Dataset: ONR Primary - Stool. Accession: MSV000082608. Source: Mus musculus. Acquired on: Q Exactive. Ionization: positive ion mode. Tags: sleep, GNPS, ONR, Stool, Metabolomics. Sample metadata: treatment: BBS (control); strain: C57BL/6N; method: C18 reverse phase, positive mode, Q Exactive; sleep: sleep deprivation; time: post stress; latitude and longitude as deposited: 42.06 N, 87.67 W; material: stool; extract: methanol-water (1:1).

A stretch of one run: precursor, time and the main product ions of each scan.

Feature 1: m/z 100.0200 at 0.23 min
strong (>30%): 82.014 58.998 77.008
medium (5-30%): 95.019
weak (<5%): 83.014 59.941 59.999 78.009 58.933

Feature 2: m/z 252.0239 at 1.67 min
strong (>30%): 252.024
medium (5-30%): 207.076 233.092
weak (<5%): 226.046 190.123 164.177 226.189 130.840

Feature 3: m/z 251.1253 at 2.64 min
strong (>30%): 251.125
medium (5-30%): 56.965
weak (<5%): 241.038 177.055 86.096 105.070 234.152 84.960 70.030

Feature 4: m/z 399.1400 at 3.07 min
strong (>30%): 399.142 70.065 84.081 86.096 202.059
medium (5-30%): 381.190 156.078

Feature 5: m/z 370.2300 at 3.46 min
strong (>30%): 370.228
weak (<5%): 84.081 70.065 330.986 86.097 110.071 68.894 228.191

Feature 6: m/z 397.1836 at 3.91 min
strong (>30%): 267.120 84.081 97.101 86.096 73.994 109.065 138.093

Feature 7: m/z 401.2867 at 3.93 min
strong (>30%): 401.287
medium (5-30%): 228.049
weak (<5%): 84.081 170.119 314.833 292.208 204.835 75.979 114.985

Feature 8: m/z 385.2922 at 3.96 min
strong (>30%): 385.293
medium (5-30%): 126.022 70.065 331.147
weak (<5%): 121.101 161.095 381.380 81.070 119.085 149.059 71.954

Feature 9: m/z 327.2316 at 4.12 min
strong (>30%): 327.236 253.195
medium (5-30%): 159.116 121.101 95.085 171.117 107.086 147.117 157.101 173.132 119.086 133.102 145.101 81.070 185.132 93.070 67.055 281.226

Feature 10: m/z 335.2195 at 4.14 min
strong (>30%): 335.216
medium (5-30%): 317.212 98.984 95.085 93.070 137.060 294.676 214.248 97.065 110.071 131.085 81.070 117.115

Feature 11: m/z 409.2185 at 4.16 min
strong (>30%): 409.217
medium (5-30%): 95.086 107.086 121.101 145.102 391.208 84.081 185.133 199.108 81.070 369.055 169.102

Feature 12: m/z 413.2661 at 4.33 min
strong (>30%): 413.264
medium (5-30%): 95.086 81.070 69.070 93.070
weak (<5%): 159.117 395.297 119.086 84.081 85.028 107.085 109.101 133.101
